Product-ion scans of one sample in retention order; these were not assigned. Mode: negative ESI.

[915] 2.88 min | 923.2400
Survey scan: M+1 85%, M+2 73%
mz | Abundance
----- | -----
89.041 | 44.7
281.016 | 17.2
282.995 | 6.9
299.027 | 12.5
339.003 | 9.6
355.034 | 4.5
371.066 | 100.0
389.077 | 3.3
445.085 | 12.2
461.117 | 38.1

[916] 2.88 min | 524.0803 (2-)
mz | Abundance
----- | -----
59.012 | 54.7
61.987 | 64.0
89.041 | 100.0
91.038 | 16.0
123.817 | 10.9
127.587 | 10.2
283.994 | 12.9
340.981 | 16.0
341.985 | 33.3
342.981 | 29.8
343.982 | 56.2
372.066 | 21.5
373.064 | 34.5
374.063 | 65.0
417.998 | 19.2
434.031 | 39.7
464.116 | 11.3
524.081 | 82.9

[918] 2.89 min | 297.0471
mz | Abundance
----- | -----
74.990 | 2.7
93.000 | 2.4
149.008 | 62.2
170.827 | 2.0
223.027 | 2.7
264.985 | 39.4
281.016 | 21.9
282.994 | 3.9
297.047 | 100.0

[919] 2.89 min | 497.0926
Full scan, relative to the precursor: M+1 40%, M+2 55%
mz | Abundance
----- | -----
65.958 | 56.7
112.006 | 70.0
117.042 | 75.0
193.966 | 96.5
290.737 | 77.6
371.066 | 100.0
378.752 | 77.2
382.386 | 85.4
460.135 | 90.9
491.813 | 95.2

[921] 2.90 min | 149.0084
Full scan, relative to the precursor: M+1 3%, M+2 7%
mz | Abundance
----- | -----
74.989 | 6.2
93.000 | 7.0
149.008 | 100.0

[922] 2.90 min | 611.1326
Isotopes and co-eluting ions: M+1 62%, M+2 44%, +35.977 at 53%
mz | Abundance
----- | -----
58.958 | 4.6
76.917 | 5.4
89.041 | 30.4
239.960 | 5.7
260.058 | 6.3
261.748 | 6.3
297.310 | 5.9
340.982 | 82.7
342.963 | 13.5
398.968 | 7.6
415.002 | 20.0
431.033 | 32.2
446.129 | 6.0
505.060 | 9.1
521.082 | 100.0

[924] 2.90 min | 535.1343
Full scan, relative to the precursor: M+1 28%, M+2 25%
mz | Abundance
----- | -----
89.042 | 100.0
323.872 | 12.3
355.035 | 45.3
445.086 | 53.0
476.203 | 13.4

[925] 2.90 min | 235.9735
mz | Abundance
----- | -----
59.012 | 100.0
60.587 | 4.8
76.391 | 4.8
92.159 | 5.0
99.654 | 5.2
117.219 | 5.7
150.286 | 5.8

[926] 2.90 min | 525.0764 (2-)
mz | Abundance
----- | -----
53.618 | 17.5
59.012 | 51.0
61.987 | 47.5
64.672 | 17.5
72.711 | 15.7
89.042 | 97.6
91.038 | 27.5
91.541 | 17.9
339.151 | 17.4
342.983 | 60.9
344.978 | 28.1
373.065 | 36.4
374.064 | 29.1
375.063 | 59.1
435.029 | 41.9
453.741 | 17.6
525.082 | 100.0
544.441 | 19.3

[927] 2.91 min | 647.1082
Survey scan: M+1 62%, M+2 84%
mz | Abundance
----- | -----
123.026 | 19.8
318.314 | 21.0
340.984 | 32.8
521.083 | 100.0

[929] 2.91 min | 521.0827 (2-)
mz | Abundance
----- | -----
59.012 | 43.8
89.041 | 87.4
266.963 | 5.4
281.017 | 19.1
282.996 | 28.7
299.026 | 21.5
339.004 | 14.1
340.983 | 94.7
342.963 | 6.9
355.034 | 6.0
371.066 | 100.0
398.971 | 14.6
415.002 | 20.8
431.033 | 51.7
445.086 | 11.1
461.117 | 15.0
505.048 | 8.5
521.083 | 73.4

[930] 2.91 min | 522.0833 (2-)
mz | Abundance
----- | -----
59.012 | 55.6
89.041 | 100.0
282.016 | 11.8
282.995 | 16.7
283.995 | 21.9
299.027 | 13.4
300.027 | 17.1
340.983 | 48.1
341.983 | 82.0
371.066 | 34.5
372.067 | 89.1
399.971 | 11.9
416.002 | 24.3
432.034 | 45.9
446.086 | 15.1
462.118 | 17.7
506.050 | 12.3
522.084 | 93.0

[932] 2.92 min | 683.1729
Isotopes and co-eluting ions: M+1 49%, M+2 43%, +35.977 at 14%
mz | Abundance
----- | -----
89.041 | 100.0
146.177 | 17.3
454.389 | 18.9
593.121 | 94.0
611.652 | 19.5
652.247 | 18.7
660.319 | 21.1

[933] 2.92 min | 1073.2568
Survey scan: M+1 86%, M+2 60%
mz | Abundance
----- | -----
130.985 | 14.8
163.872 | 13.8
340.985 | 29.1
342.733 | 16.0
355.905 | 15.2
431.033 | 16.2
521.081 | 100.0
755.705 | 14.5

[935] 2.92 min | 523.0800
mz | Abundance
----- | -----
59.012 | 54.6
89.041 | 89.2
283.016 | 11.6
284.993 | 19.4
301.025 | 12.0
340.980 | 33.8
341.983 | 18.8
342.982 | 73.2
344.961 | 11.5
371.067 | 14.5
372.066 | 15.2
373.065 | 76.9
400.966 | 15.2
416.998 | 22.4
433.031 | 48.8
447.085 | 10.9
463.116 | 13.1
523.081 | 100.0

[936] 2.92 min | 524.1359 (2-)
mz | Abundance
----- | -----
59.012 | 73.0
61.987 | 45.3
89.041 | 100.0
91.039 | 18.6
284.994 | 14.1
340.982 | 18.2
341.981 | 45.1
342.982 | 49.0
343.982 | 66.2
372.066 | 25.3
373.063 | 27.1
374.065 | 68.9
401.967 | 16.4
417.000 | 13.2
418.000 | 24.5
433.032 | 13.0
434.030 | 58.3
508.051 | 13.5

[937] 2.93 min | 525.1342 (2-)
mz | Abundance
----- | -----
59.012 | 52.0
61.574 | 20.4
61.987 | 34.3
73.196 | 22.2
85.821 | 19.6
89.041 | 100.0
91.038 | 28.0
102.752 | 20.3
113.314 | 21.3
156.109 | 19.9
164.695 | 20.2
234.231 | 20.7
314.247 | 20.9
342.983 | 55.6
344.980 | 67.4
373.066 | 45.8
375.062 | 67.8
435.029 | 38.2

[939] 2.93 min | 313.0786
mz | Abundance
----- | -----
74.989 | 16.1
91.021 | 100.0
93.000 | 10.6

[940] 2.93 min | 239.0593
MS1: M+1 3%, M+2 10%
mz | Abundance
----- | -----
91.021 | 11.0
223.028 | 100.0

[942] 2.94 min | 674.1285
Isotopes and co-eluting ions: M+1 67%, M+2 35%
mz | Abundance
----- | -----
50.976 | 3.5
58.031 | 3.6
61.987 | 100.0
113.072 | 5.2
347.338 | 4.6
358.853 | 4.6
462.454 | 4.5
492.000 | 15.7
492.999 | 21.1
494.001 | 33.2
651.212 | 5.1

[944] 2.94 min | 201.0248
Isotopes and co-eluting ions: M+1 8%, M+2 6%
mz | Abundance
----- | -----
59.012 | 100.0
157.035 | 4.0
159.014 | 6.3
201.025 | 11.0

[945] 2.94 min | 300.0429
mz | Abundance
----- | -----
150.008 | 36.9
151.005 | 31.5
267.983 | 52.9
283.996 | 100.0

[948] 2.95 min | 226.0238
mz | Abundance
----- | -----
61.987 | 3.9
113.996 | 4.2
214.148 | 3.9
220.085 | 4.1
226.026 | 100.0

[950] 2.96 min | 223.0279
mz | Abundance
----- | -----
74.989 | 6.0
93.000 | 2.5
149.009 | 3.4
206.997 | 2.3
223.028 | 100.0

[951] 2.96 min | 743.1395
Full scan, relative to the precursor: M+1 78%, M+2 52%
mz | Abundance
----- | -----
89.041 | 70.3
105.862 | 7.9
129.950 | 9.0
211.049 | 8.7
251.990 | 9.5
274.218 | 8.4
490.999 | 100.0
563.038 | 20.4
653.089 | 26.5

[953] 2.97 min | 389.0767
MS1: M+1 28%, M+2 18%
mz | Abundance
----- | -----
59.012 | 7.7
149.009 | 8.2
150.008 | 3.1
151.005 | 3.4
165.040 | 7.2
167.038 | 3.7
208.976 | 35.9
266.964 | 9.0
282.995 | 61.6
299.027 | 100.0
301.005 | 8.4
373.046 | 4.5

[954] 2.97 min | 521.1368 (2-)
mz | Abundance
----- | -----
59.013 | 9.2
89.041 | 51.6
266.964 | 3.1
281.016 | 4.0
282.995 | 16.8
339.003 | 4.5
340.983 | 100.0
342.963 | 11.1
371.067 | 21.3
398.970 | 15.7
415.002 | 21.6
431.032 | 41.4
449.045 | 5.0
505.052 | 6.1

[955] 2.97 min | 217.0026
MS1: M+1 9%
mz | Abundance
----- | -----
59.012 | 100.0
174.992 | 36.0
217.002 | 12.2

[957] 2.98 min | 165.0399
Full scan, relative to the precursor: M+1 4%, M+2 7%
mz | Abundance
----- | -----
74.989 | 6.2
91.021 | 4.3
93.000 | 5.8
149.008 | 100.0
165.040 | 15.7

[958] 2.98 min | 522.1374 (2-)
mz | Abundance
----- | -----
59.012 | 7.2
89.041 | 61.3
90.041 | 6.4
268.943 | 6.0
282.996 | 14.2
283.996 | 16.2
340.982 | 48.0
341.983 | 100.0
343.962 | 10.8
371.066 | 6.0
372.068 | 24.6
399.973 | 14.2
415.001 | 7.0
416.002 | 25.0
431.033 | 11.9
432.033 | 58.9
450.046 | 8.3
506.050 | 14.9

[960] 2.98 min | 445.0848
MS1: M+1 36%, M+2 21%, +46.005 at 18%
mz | Abundance
----- | -----
89.041 | 100.0
163.061 | 3.4
282.995 | 13.5
339.003 | 9.7
355.035 | 42.7
357.012 | 5.9
445.085 | 45.6

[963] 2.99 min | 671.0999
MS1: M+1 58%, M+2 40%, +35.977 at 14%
mz | Abundance
----- | -----
491.000 | 100.0

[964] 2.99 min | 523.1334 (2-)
mz | Abundance
----- | -----
59.012 | 9.7
89.041 | 67.3
91.038 | 11.6
282.995 | 10.9
284.993 | 15.3
340.982 | 37.3
341.983 | 25.0
342.981 | 100.0
344.960 | 8.4
373.063 | 8.5
400.968 | 21.6
416.001 | 5.9
416.999 | 38.4
431.032 | 9.7
432.036 | 5.9
433.030 | 59.1
451.043 | 6.4
507.051 | 17.2

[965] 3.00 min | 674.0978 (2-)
mz | Abundance
----- | -----
55.405 | 4.4
57.869 | 3.4
61.987 | 100.0
70.031 | 4.2
90.301 | 4.3
105.140 | 4.0
120.498 | 4.6
150.465 | 4.1
267.609 | 5.9
267.640 | 5.0
492.001 | 15.7
492.996 | 27.6
493.998 | 46.2
510.587 | 6.0

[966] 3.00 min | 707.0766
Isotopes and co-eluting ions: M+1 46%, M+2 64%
mz | Abundance
----- | -----
72.082 | 9.9
133.912 | 10.0
280.916 | 11.8
490.999 | 100.0

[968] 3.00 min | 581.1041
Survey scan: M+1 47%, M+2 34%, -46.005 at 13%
mz | Abundance
----- | -----
89.041 | 26.4
276.783 | 7.0
281.181 | 5.4
282.995 | 9.6
300.862 | 6.0
340.982 | 60.2
342.964 | 9.6
397.484 | 5.5
398.970 | 11.5
415.000 | 14.3
431.032 | 29.0
449.046 | 9.1
490.999 | 52.3
521.083 | 100.0

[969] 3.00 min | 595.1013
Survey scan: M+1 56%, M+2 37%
mz | Abundance
----- | -----
89.041 | 100.0
130.106 | 11.2
365.393 | 11.2
415.001 | 76.4
445.082 | 13.1
505.050 | 64.8
544.024 | 11.0

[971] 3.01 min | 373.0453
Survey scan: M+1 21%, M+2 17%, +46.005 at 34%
mz | Abundance
----- | -----
74.990 | 10.8
78.974 | 9.4
89.041 | 35.7
91.021 | 93.0
93.000 | 14.8
146.013 | 7.6
155.888 | 8.6
225.007 | 31.5
243.276 | 8.9
282.995 | 100.0
357.015 | 79.0
358.993 | 16.6
373.048 | 40.2

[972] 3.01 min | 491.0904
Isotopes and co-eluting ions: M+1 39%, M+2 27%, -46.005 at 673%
mz | Abundance
----- | -----
73.974 | 17.4
151.069 | 15.7
268.943 | 93.5
298.907 | 18.1
342.963 | 92.3
358.994 | 74.1
377.006 | 31.3
395.101 | 18.2
401.038 | 21.1
449.042 | 100.0
491.092 | 69.9

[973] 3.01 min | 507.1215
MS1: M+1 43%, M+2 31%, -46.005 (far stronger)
mz | Abundance
----- | -----
53.057 | 14.6
83.930 | 14.7
89.041 | 62.2
371.065 | 100.0
445.083 | 21.9
482.269 | 20.1

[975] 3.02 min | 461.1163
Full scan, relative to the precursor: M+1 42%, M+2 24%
mz | Abundance
----- | -----
89.041 | 83.7
281.016 | 30.5
282.995 | 7.3
339.004 | 17.1
355.034 | 8.5
357.015 | 3.6
371.066 | 100.0
445.085 | 9.3

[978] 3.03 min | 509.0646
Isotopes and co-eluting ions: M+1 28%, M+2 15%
mz | Abundance
----- | -----
89.041 | 15.3
193.820 | 17.9
268.943 | 44.5
342.962 | 39.4
358.994 | 27.0
372.832 | 16.4
449.043 | 100.0

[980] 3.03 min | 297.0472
mz | Abundance
----- | -----
92.999 | 2.5
149.009 | 71.4
160.166 | 2.4
223.027 | 3.0
264.984 | 39.9
281.016 | 28.9
282.996 | 8.2
297.047 | 100.0

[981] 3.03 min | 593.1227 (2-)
mz | Abundance
----- | -----
54.316 | 5.3
59.084 | 5.3
70.197 | 5.6
71.460 | 5.4
74.332 | 6.1
87.803 | 5.2
89.041 | 100.0
155.964 | 6.0
169.945 | 6.2
206.552 | 5.9
223.028 | 6.6
340.982 | 26.2
411.437 | 7.2
415.002 | 11.4
431.037 | 8.1
451.376 | 6.2
474.237 | 6.0
593.122 | 33.4

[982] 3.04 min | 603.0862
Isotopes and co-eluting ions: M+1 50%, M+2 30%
mz | Abundance
----- | -----
56.061 | 26.4
60.001 | 19.8
89.041 | 36.2
96.119 | 32.9
254.742 | 29.3
314.104 | 27.9
340.983 | 72.9
387.025 | 26.2
398.971 | 28.2
505.050 | 42.1
521.081 | 100.0

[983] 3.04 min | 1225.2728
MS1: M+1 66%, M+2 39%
mz | Abundance
----- | -----
89.041 | 14.8
194.167 | 7.7
340.983 | 42.4
341.982 | 10.4
431.032 | 25.9
432.034 | 15.7
433.033 | 10.7
521.082 | 100.0
522.086 | 70.2
523.081 | 64.0
741.524 | 11.8

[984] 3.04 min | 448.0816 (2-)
mz | Abundance
----- | -----
56.249 | 8.0
65.313 | 7.7
74.244 | 8.7
83.668 | 8.1
89.041 | 100.0
90.045 | 9.8
91.038 | 10.5
155.220 | 9.4
211.452 | 9.7
278.157 | 9.3
290.910 | 8.6
298.648 | 9.0
325.850 | 9.9
358.032 | 29.9
374.884 | 9.5
448.084 | 31.7
474.615 | 11.1

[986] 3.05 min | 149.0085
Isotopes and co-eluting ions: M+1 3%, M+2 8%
mz | Abundance
----- | -----
74.989 | 6.3
93.000 | 6.3
149.008 | 100.0

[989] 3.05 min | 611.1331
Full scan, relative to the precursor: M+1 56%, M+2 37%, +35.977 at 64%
mz | Abundance
----- | -----
89.041 | 30.2
282.995 | 11.2
340.983 | 70.3
342.962 | 7.7
398.969 | 7.7
415.004 | 18.4
424.658 | 3.1
431.031 | 37.5
505.054 | 5.6
521.083 | 100.0

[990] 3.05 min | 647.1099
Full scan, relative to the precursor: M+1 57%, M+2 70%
mz | Abundance
----- | -----
57.927 | 9.0
89.041 | 12.4
151.118 | 11.2
340.982 | 45.1
414.456 | 9.5
415.004 | 16.3
431.032 | 25.3
455.488 | 9.3
521.083 | 100.0

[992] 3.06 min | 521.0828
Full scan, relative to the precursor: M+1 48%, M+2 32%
mz | Abundance
----- | -----
89.041 | 37.4
282.995 | 13.3
340.983 | 100.0
342.961 | 7.7
398.970 | 13.3
415.002 | 23.9
416.982 | 3.4
430.978 | 3.6
431.033 | 46.3
449.046 | 5.4
505.051 | 7.1
521.083 | 67.5

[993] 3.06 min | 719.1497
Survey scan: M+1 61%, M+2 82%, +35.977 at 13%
mz | Abundance
----- | -----
144.996 | 71.0
216.772 | 83.3
249.160 | 76.9
285.269 | 100.0

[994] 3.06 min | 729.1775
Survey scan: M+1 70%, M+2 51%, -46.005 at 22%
mz | Abundance
----- | -----
56.984 | 27.4
59.058 | 24.8
62.947 | 24.2
123.148 | 29.2
135.119 | 33.5
165.040 | 100.0
176.222 | 32.5
223.029 | 55.7
243.015 | 39.0
459.991 | 38.6
666.749 | 38.4
680.330 | 43.6

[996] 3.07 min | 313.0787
mz | Abundance
----- | -----
74.989 | 11.9
91.021 | 100.0
93.000 | 14.0

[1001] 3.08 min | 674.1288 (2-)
mz | Abundance
----- | -----
61.987 | 100.0
66.919 | 4.0
68.186 | 4.1
75.182 | 3.7
76.612 | 4.0
92.074 | 5.0
112.987 | 4.8
115.068 | 3.8
124.349 | 4.2
136.087 | 5.3
170.317 | 5.1
181.283 | 5.2
216.878 | 5.2
272.149 | 4.6
490.998 | 10.4
491.999 | 24.6
493.000 | 43.8
493.999 | 70.6

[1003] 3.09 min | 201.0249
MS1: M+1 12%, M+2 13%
mz | Abundance
----- | -----
59.012 | 100.0
157.035 | 6.2
159.014 | 5.2
201.025 | 12.3

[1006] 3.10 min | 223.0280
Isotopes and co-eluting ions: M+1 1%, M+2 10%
mz | Abundance
----- | -----
74.989 | 5.1
93.000 | 2.9
149.008 | 3.6
206.997 | 2.7
223.028 | 100.0

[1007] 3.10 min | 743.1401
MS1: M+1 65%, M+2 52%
mz | Abundance
----- | -----
89.041 | 63.3
198.947 | 8.6
368.970 | 8.8
491.001 | 100.0
563.037 | 11.4
565.024 | 13.9
627.449 | 11.1
646.160 | 10.8
653.087 | 47.4
675.806 | 9.8

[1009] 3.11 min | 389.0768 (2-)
mz | Abundance
----- | -----
59.012 | 65.9
66.657 | 6.8
72.384 | 6.5
88.284 | 6.2
88.628 | 6.7
93.000 | 8.0
102.120 | 6.7
120.139 | 7.1
149.009 | 10.7
151.005 | 15.3
165.040 | 11.7
208.975 | 37.6
250.821 | 8.2
282.995 | 81.6
299.027 | 100.0
325.751 | 8.0

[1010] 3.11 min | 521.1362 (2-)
mz | Abundance
----- | -----
59.012 | 4.2
89.041 | 48.4
149.009 | 3.9
266.964 | 4.6
268.943 | 4.0
282.995 | 15.8
340.983 | 100.0
342.962 | 11.7
357.015 | 3.4
358.997 | 4.2
371.065 | 9.0
398.970 | 13.9
415.002 | 24.5
431.033 | 46.8
433.010 | 3.4
449.045 | 6.0
505.050 | 5.9

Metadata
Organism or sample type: Homo sapiens
MS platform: Thermo Scientific Q Exactive Orbitrap
Study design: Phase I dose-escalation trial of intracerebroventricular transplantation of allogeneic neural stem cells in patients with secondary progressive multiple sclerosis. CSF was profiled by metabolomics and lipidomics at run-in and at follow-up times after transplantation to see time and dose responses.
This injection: time: 12 months after transplantation; treatment: intracerebroventricular transplantation of allogeneic neural stem cells; material: cerebrospinal fluid; clinical group: secondary progressive multiple sclerosis; method: lipidomics negative mode
Data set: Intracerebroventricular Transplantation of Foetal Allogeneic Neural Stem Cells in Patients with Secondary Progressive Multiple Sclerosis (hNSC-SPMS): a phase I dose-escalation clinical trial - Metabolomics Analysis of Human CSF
